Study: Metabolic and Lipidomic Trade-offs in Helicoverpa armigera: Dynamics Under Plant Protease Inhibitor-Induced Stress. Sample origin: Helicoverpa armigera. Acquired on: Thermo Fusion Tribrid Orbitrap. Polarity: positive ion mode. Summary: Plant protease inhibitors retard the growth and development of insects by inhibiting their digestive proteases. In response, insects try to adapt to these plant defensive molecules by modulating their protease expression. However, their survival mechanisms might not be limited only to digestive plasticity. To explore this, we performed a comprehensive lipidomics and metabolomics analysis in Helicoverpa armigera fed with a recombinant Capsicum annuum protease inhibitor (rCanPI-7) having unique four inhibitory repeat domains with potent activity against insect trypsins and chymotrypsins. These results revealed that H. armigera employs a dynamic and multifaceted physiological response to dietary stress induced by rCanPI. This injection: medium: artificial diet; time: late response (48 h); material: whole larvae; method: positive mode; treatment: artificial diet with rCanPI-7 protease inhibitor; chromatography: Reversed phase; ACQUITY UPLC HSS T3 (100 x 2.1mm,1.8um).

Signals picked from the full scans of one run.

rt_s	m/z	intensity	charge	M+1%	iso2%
164	791.9508	1.5e5	2	56	-
164	972.5985	1.2e5	-	-	-
164	999.5354	1.1e5	-	-	-
164	1029.6081	9.6e4	-	-	-
164	597.3000	7.4e4	-	-	-
166	864.6202	8.4e5	1	44	-
166	1041.5832	4.7e5	-	-	-
166	547.3546	4.2e5	1	23	-
166	275.1986	1.4e5	-	-	-
166	280.2332	9.3e4	-	-	-
168	441.3266	9.4e5	2	48	-
168	532.3517	9.3e5	1	37	-
168	485.2863	6.9e5	-	-	-
168	534.3605	6.2e5	-	-	-
168	1058.6450	5.2e5	1	54	23
168	395.2740	4.3e5	1	27	-
168	522.2529	3.6e5	-	-	-
168	546.3969	2.3e5	1	45	-
168	302.3032	2.1e5	-	-	-
168	397.3032	1.9e5	-	-	-
168	499.3227	1.6e5	-	-	-
168	333.2609	1.2e5	-	-	-
168	348.7199	1.2e5	-	-	-
168	623.9144	1.1e5	-	-	-
168	517.3354	1.1e5	-	-	-
168	316.2824	8.9e4	-	-	-
168	227.1990	7.1e4	-	-	-
170	539.3159	6.1e5	1	31	-
170	1042.5896	5.8e5	1	63	-
170	610.3052	4.2e5	1	39	-
170	506.4169	3.2e5	1	37	-
170	509.2763	3.0e5	1	30	-
170	379.2453	2.3e5	-	-	-
170	530.3175	2.2e5	-	-	-
170	531.3315	2.0e5	-	-	-
170	555.2891	1.9e5	-	-	-
170	1028.6054	1.8e5	-	-	-
170	579.3860	1.7e5	-	-	-
170	860.5339	1.7e5	1	61	-
170	547.2780	1.6e5	-	-	-
170	560.2894	1.5e5	-	-	-
170	590.2404	1.3e5	-	-	-
170	568.3330	1.2e5	-	-	-
170	411.2480	1.1e5	-	-	-
170	319.2220	7.7e4	-	-	-
170	432.8132	6.6e4	-	-	-
170	562.3459	6.6e4	-	-	-
172	523.2627	1.0e6	1	29	-
172	539.2370	5.8e5	1	34	-
172	279.2298	5.6e5	-	-	-
172	419.3136	4.7e5	2	50	-
172	353.2637	3.1e5	-	-	-
172	326.3759	1.8e5	3	87	-
172	546.3392	1.6e5	-	-	-
172	1040.1180	1.1e5	-	-	-
172	350.2875	9.8e4	-	-	-
172	678.2922	8.5e4	-	-	-
172	1058.5651	8.1e4	-	-	-
172	1049.6472	7.0e4	-	-	-
172	516.3292	6.8e4	-	-	-
174	328.2823	4.4e5	1	30	-
174	297.2403	4.0e5	1	16	-
174	284.3291	3.0e5	1	29	-
174	1034.6454	2.9e5	1	51	-
174	789.9826	2.9e5	2	107	-
174	890.6033	9.8e4	-	-	-
174	272.2564	9.7e4	-	-	-
175	501.2817	1.4e6	1	33	7
175	995.6010	7.9e5	1	57	-
175	1018.5920	7.7e5	-	-	-
175	353.1933	4.7e5	1	18	-
175	496.3031	4.4e5	1	39	-
175	534.3504	4.3e5	1	36	-
175	825.6641	3.5e5	1	37	-
175	300.3239	2.7e5	1	19	-
175	982.6235	2.3e5	1	55	-
175	836.5336	2.2e5	-	-	-
175	926.6158	2.0e5	1	67	-
175	502.3701	1.8e5	1	39	-
175	1028.1178	1.7e5	2	80	-
175	1038.1486	1.6e5	-	-	-
175	374.2564	1.6e5	-	-	-
175	489.3006	1.4e5	-	-	-
175	848.5926	1.3e5	-	-	-
175	1105.6344	1.2e5	-	-	-
175	447.1141	1.0e5	-	-	-
175	805.6383	7.9e4	-	-	-
177	478.3256	1.0e6	1	26	-
177	777.9831	7.0e5	2	80	-
177	497.3174	4.5e5	-	-	-
177	471.2712	4.4e5	-	-	-
177	781.6382	2.9e5	1	33	-
177	1025.6472	2.4e5	2	106	-
177	499.6323	2.3e5	-	-	-
177	949.6203	2.3e5	-	-	-
177	1016.1176	2.1e5	2	121	-
177	493.0740	2.1e5	-	-	-
177	1081.6349	1.9e5	-	-	-
177	1014.1496	1.6e5	1	97	-
177	767.9507	1.4e5	1	62	-
